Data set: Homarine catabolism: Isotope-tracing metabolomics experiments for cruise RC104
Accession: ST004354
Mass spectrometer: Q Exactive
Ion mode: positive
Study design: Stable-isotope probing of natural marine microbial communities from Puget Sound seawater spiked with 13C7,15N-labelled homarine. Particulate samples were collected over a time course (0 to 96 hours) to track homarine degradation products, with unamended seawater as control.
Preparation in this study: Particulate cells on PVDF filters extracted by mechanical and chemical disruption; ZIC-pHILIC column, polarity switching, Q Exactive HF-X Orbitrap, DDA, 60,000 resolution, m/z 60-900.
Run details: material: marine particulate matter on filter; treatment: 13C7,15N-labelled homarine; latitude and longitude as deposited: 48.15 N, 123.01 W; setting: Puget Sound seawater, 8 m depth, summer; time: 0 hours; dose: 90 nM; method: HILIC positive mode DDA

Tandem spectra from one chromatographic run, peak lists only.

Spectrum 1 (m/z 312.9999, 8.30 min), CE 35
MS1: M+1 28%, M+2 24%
289.942 21
274.305 19
250.022 19
219.080 81
193.134 61
176.107 25
176.025 37
158.015 29
153.009 21
149.023 50
148.112 19
91.055 100
74.881 19
68.968 22
56.050 22

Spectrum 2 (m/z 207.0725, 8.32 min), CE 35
198.971 38
188.912 12
184.043 100
166.032 15
161.041 15
159.909 13
148.811 14
143.030 84
118.035 30
110.855 13
100.025 24
92.932 12

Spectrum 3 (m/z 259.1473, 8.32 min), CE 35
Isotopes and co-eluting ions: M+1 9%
235.992 72
235.242 6
230.985 7
217.159 14
213.163 6
212.976 100
189.127 6
63.891 6

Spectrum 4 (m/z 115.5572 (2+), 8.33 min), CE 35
110.959 5
98.097 7
92.949 8
74.938 6
73.085 6
72.081 100
70.066 9
55.055 10

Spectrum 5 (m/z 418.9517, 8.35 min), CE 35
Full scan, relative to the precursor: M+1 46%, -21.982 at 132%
363.172 100
330.166 47
277.955 44
270.293 47
252.306 46
251.046 91
214.972 46
194.194 50
102.932 41

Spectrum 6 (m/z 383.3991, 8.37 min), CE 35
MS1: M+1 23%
378.059 24
378.004 30
330.295 25
313.176 25
274.823 25
226.280 22
225.977 38
221.911 23
193.133 100
177.839 28
102.902 21
90.041 22
68.985 23
68.890 24

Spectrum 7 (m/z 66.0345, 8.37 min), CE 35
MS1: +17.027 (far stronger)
66.035 100
63.858 3
61.547 3
59.749 2
54.926 2

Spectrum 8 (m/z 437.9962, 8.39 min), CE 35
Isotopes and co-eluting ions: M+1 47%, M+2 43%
379.151 25
365.301 25
323.280 22
274.960 100
239.149 36
185.170 23
127.059 22

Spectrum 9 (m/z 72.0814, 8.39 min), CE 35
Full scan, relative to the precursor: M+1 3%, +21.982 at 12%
72.081 100
57.058 6
56.050 1
55.055 17

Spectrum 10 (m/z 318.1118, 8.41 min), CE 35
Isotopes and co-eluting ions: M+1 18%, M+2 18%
318.112 20
313.106 100
295.096 73
295.064 5
294.925 9
290.090 65
288.074 13
286.059 7
277.086 4
272.079 18
272.044 19
270.064 17
268.049 9
254.033 26
248.044 43
230.033 14
219.017 11
201.007 5

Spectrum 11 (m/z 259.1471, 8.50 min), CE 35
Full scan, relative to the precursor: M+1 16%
241.160 7
235.992 75
230.988 9
219.828 19
217.159 10
212.976 100
169.892 6
74.017 6
57.071 6

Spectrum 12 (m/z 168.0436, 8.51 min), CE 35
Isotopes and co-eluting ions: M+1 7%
168.044 11
163.038 35
163.020 34
150.055 5
145.028 100
145.010 27
143.048 6
140.022 20
140.004 13
125.038 8
123.011 6
122.012 34
121.994 11
120.033 71
104.002 5
102.022 84
95.061 5
84.012 11

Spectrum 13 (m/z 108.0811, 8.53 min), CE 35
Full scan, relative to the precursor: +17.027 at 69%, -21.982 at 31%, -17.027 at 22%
108.081 100
99.035 1
64.907 1

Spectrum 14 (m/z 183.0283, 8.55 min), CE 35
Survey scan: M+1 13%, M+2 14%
183.028 4
178.023 48
166.134 5
160.012 30
155.007 100
154.010 4
136.996 74
134.999 3
118.986 4
110.072 9

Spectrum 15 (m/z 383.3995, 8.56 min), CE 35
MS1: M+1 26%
379.016 27
314.149 27
311.864 26
193.134 100
192.910 26
129.150 25
124.996 26

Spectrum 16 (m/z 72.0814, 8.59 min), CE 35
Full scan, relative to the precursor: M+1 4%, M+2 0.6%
72.081 100
57.058 5
55.055 17

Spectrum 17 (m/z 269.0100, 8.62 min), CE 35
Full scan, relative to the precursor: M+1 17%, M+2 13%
252.967 9
239.789 8
214.045 100
214.032 18
199.041 27
181.031 10
176.025 67
158.015 28
153.010 26
137.046 20
134.999 21
128.954 8
118.841 9
112.902 9
105.896 7

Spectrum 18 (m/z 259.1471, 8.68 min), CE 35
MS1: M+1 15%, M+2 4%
235.992 100
230.987 8
217.981 12
217.158 11
212.976 100
205.988 5
199.148 6
125.029 6
112.115 6

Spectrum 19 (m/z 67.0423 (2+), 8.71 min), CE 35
76.703 80
75.431 83
72.260 91
72.167 88
67.042 100
65.126 69
64.950 78
63.865 70
60.708 73
56.806 71
51.127 67
50.224 73

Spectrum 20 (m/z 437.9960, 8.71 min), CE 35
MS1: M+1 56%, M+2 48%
274.960 100
248.741 19
239.149 28
227.035 21
179.155 18
163.954 21
161.122 22
128.997 17
89.099 20
62.970 16

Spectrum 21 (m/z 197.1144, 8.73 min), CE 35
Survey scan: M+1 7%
192.003 7
180.102 4
173.992 26
173.959 5
168.987 30
155.982 5
152.057 11
150.976 100
132.966 48
124.040 5
114.956 4

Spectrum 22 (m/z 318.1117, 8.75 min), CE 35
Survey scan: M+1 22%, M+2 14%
318.112 18
313.106 100
295.096 76
294.925 6
293.080 5
290.090 79
288.075 13
286.059 7
272.080 16
272.044 18
270.065 17
268.049 8
254.033 27
248.044 50
230.033 15
219.017 12
201.007 7
128.056 6

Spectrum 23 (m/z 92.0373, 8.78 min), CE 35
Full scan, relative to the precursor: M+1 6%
92.037 18
66.022 14
65.027 18
52.019 100

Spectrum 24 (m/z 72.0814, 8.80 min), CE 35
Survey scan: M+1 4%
72.081 100
57.058 6
56.050 1
55.055 17

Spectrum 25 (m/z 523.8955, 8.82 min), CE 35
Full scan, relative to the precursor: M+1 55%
377.438 49
323.920 44
272.961 100
226.919 44
153.102 37
131.109 42
102.127 40
63.066 41
56.904 34
55.017 38
52.079 36

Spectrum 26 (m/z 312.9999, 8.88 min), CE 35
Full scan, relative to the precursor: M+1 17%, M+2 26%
307.984 31
295.165 17
290.019 32
289.973 42
243.150 14
215.770 86
204.126 14
199.042 14
193.133 46
181.031 21
176.025 27
161.018 14
158.015 16
153.009 17
149.023 25
91.055 100
72.007 16
56.050 21

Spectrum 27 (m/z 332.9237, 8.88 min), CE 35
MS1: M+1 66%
325.054 18
310.066 95
310.016 21
307.913 20
307.031 22
284.050 100
266.040 22
245.136 23
245.113 41
243.878 18
160.836 15
126.048 17
63.075 18
58.054 15

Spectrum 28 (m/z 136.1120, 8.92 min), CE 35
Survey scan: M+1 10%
136.112 100
121.089 2

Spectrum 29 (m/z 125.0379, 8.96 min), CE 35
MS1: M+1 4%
125.038 6
120.033 69
120.014 16
118.035 9
102.022 100
100.025 16
84.012 10

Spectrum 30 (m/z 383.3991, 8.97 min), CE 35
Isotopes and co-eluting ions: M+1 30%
292.906 44
221.983 41
193.134 100
138.111 41

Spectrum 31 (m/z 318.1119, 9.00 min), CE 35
318.113 27
313.106 100
295.096 82
290.090 99
288.075 19
286.059 5
272.079 22
272.044 20
270.279 5
270.064 22
268.049 11
254.033 27
248.044 49
230.033 16
219.018 12
216.844 12
216.830 10
201.006 8

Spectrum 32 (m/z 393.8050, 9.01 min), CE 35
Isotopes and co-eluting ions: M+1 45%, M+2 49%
365.891 93
353.980 93
309.225 100
275.177 89
257.044 92
83.869 87

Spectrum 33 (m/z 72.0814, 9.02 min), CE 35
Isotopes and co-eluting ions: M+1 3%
72.081 100
57.058 6
56.050 1
55.055 18

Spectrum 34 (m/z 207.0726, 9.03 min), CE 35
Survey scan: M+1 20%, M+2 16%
183.964 17
183.947 24
166.046 22
161.041 48
143.030 100
118.035 48
100.025 58
69.080 15
60.032 16
58.911 16

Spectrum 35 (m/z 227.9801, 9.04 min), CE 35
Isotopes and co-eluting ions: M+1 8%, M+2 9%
227.980 4
204.964 31
186.954 11
181.948 100
170.027 4
163.938 35
141.000 7
104.901 12
95.086 5

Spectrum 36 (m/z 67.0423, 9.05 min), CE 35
67.042 100
64.989 88

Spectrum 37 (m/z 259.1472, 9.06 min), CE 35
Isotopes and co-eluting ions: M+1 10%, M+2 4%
254.028 34
253.918 32
236.017 45
235.993 75
235.909 16
230.903 89
220.146 48
217.158 26
213.164 16
213.001 49
212.976 91
212.892 100
203.924 14
194.990 20
189.127 18
179.991 21
174.986 23
171.117 16

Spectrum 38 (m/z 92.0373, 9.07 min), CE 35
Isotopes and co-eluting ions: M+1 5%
92.037 14
65.027 24
61.339 9
52.019 100
51.248 8
50.293 9

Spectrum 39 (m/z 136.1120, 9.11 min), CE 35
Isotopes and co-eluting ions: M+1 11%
136.112 100
121.089 2

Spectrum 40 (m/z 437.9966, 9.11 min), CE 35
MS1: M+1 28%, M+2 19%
399.072 62
300.865 59
298.342 54
275.273 60
251.242 51
239.149 100
133.086 53
100.066 50
77.075 45

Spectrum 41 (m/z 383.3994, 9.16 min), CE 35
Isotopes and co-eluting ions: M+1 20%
265.310 33
239.927 30
195.218 29
193.134 100
191.769 31
191.232 29
150.127 29
79.034 27
72.976 29

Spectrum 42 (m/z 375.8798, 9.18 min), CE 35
329.001 83
319.362 83
133.133 70
85.999 77
72.074 74
72.035 100
69.091 71
69.062 70
62.077 65

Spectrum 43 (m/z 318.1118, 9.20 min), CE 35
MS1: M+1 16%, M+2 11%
318.112 15
313.106 100
312.894 5
295.096 67
290.891 4
290.090 77
289.894 3
288.075 17
286.060 8
272.080 16
272.044 14
270.064 18
268.049 10
254.032 22
248.044 44
230.033 12
219.017 11
128.056 5

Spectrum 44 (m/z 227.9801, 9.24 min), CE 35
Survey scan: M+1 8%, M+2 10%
227.980 5
204.964 30
186.954 10
181.948 100
170.027 5
163.938 35
141.000 8
125.071 3
104.901 13
95.086 5

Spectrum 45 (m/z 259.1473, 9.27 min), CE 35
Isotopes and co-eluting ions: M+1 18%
254.028 26
253.919 21
248.003 10
236.016 18
235.992 57
235.908 22
230.902 100
217.159 17
213.001 18
212.976 85
212.892 78
198.002 11
194.991 20
189.163 12
161.095 10
129.836 10
90.102 11
72.040 10

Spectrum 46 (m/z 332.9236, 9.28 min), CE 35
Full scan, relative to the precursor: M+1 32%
310.065 75
290.736 39
284.050 100
245.113 65
220.929 33
50.931 30

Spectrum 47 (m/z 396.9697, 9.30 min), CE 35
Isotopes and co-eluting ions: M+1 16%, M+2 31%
373.978 100
355.100 43
347.963 89
226.916 43
216.005 73
211.000 66
192.989 59
147.931 34
128.840 38
105.141 34
63.987 31
62.023 35

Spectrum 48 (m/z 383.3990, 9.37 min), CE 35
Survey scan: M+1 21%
378.880 67
372.015 55
287.896 51
244.183 56
193.133 100
192.826 54
163.013 51
149.810 56
130.156 56
86.120 61
69.962 54

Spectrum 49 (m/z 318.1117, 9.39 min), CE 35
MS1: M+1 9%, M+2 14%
318.112 21
313.106 100
312.895 5
295.096 65
294.862 5
290.090 68
288.074 12
286.060 6
272.080 17
272.043 14
270.064 18
268.049 9
254.033 22
248.044 49
230.033 12
219.017 12
201.007 6
128.056 5

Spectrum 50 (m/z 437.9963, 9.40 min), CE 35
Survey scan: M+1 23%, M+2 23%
407.260 82
300.866 87
290.119 83
239.149 83
155.988 75
89.060 100
57.033 80

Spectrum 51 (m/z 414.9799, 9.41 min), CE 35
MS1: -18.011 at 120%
290.043 25
280.883 42
218.968 100
215.098 26
210.172 26
155.813 24
136.084 23
119.086 77
81.967 21
69.103 24
53.067 22

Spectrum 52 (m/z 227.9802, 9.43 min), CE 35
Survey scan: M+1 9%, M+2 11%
227.980 5
204.964 29
186.954 11
181.948 100
170.027 6
163.938 36
141.000 8
104.901 13
95.086 5

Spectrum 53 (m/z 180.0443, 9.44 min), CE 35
176.025 51
158.015 34
153.009 100
134.999 83
116.989 3

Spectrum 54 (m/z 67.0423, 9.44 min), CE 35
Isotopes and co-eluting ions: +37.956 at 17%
67.042 87
61.467 94
54.697 90
52.144 100

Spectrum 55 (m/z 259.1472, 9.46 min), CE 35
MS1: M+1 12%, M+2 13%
254.027 47
253.988 48
253.919 29
236.017 43
235.992 64
235.976 43
235.908 18
230.902 100
219.109 28
217.159 20
213.001 39
212.977 84
212.892 78
194.990 19
194.881 23
179.991 20
174.985 28
70.066 34

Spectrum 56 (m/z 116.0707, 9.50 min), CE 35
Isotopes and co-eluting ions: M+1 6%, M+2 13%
116.071 35
70.066 100

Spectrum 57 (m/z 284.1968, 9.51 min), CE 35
260.957 4
242.947 6
239.139 15
238.905 4
237.941 30
221.129 4
219.930 16
215.032 29
214.925 26
196.915 14
193.134 4
182.062 3
152.057 100
126.896 3

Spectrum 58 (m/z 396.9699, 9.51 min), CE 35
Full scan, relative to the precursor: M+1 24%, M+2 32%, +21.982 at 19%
373.979 77
347.967 70
271.730 48
268.115 59
216.006 66
211.000 100
192.989 90
148.842 51
71.984 52
52.050 43

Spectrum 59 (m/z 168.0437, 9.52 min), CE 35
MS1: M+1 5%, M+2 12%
168.044 18
163.038 40
163.020 13
145.028 100
143.049 6
140.022 17
140.004 4
125.038 9
122.012 31
121.994 4
120.033 63
118.035 3
104.001 4
102.022 73
84.012 7

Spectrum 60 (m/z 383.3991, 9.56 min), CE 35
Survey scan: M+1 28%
313.175 70
259.257 40
226.907 41
199.011 41
193.133 100
114.913 38
100.014 40

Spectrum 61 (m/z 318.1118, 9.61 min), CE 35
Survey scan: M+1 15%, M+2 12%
318.112 22
313.106 100
295.096 68
294.862 4
293.081 4
290.090 84
288.075 17
286.059 7
272.080 16
272.043 15
270.065 18
268.048 10
254.033 22
248.044 49
230.033 9
219.017 13
201.006 6
146.066 4

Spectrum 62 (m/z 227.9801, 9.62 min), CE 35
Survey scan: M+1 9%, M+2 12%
227.980 4
204.964 28
186.954 10
181.948 100
175.148 4
170.027 6
163.938 33
141.000 10
109.101 3
104.901 11
95.086 5

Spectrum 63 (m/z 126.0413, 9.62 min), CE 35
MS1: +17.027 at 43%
124.042 15
121.036 57
121.015 64
120.033 82
120.015 14
119.036 57
118.035 18
103.974 13
103.026 60
103.005 15
102.022 100
101.026 86
85.051 24
74.976 19
68.893 12

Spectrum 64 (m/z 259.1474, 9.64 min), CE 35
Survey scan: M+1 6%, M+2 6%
254.027 51
253.987 30
253.918 23
236.016 36
235.992 79
235.977 33
230.963 23
230.902 58
219.816 29
213.000 45
212.976 100
212.952 78
212.892 68
198.001 20
194.990 32
179.991 19
174.985 30
70.066 36

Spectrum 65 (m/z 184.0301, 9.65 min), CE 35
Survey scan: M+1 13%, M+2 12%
184.030 4
179.951 3
179.024 8
161.041 6
161.014 25
156.008 19
155.007 6
143.004 12
140.118 3
137.998 100
136.996 4
119.988 56
118.035 4
117.051 4
109.076 5
101.977 3
60.951 5

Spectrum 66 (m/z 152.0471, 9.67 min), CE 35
152.047 100
147.031 2
135.030 1
134.060 3
129.020 3
124.015 1
119.036 1
107.073 6
80.050 1
59.074 27
58.066 19

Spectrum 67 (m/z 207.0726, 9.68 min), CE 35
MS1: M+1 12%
202.137 11
166.046 22
161.041 27
160.015 11
157.907 11
145.050 16
143.030 100
120.014 20
100.025 31

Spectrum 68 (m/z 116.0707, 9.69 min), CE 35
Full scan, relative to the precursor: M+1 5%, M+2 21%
116.071 32
70.066 100

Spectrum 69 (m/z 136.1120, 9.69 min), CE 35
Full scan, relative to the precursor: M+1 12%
136.112 100
121.089 3

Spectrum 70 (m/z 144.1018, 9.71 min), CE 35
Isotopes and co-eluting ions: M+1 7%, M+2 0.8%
144.102 100
58.066 2

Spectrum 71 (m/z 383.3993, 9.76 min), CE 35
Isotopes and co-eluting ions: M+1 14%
301.999 35
245.768 27
230.755 29
218.817 73
218.805 56
203.837 37
194.993 31
193.134 100
181.968 31
158.195 27
158.024 29
62.047 26
53.954 26
52.919 26

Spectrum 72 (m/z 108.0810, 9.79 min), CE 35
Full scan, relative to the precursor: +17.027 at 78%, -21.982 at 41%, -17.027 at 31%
108.081 100
100.907 1
98.932 1
64.997 1
52.912 1

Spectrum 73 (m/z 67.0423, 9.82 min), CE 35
59.307 100

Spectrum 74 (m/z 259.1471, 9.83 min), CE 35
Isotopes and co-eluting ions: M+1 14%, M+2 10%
254.028 12
236.017 13
235.992 7
235.969 39
235.935 6
230.963 23
219.117 14
217.159 6
213.954 8
213.001 11
212.976 5
212.952 100
211.958 6
203.956 5
200.116 10
194.991 9
189.943 12
174.985 5
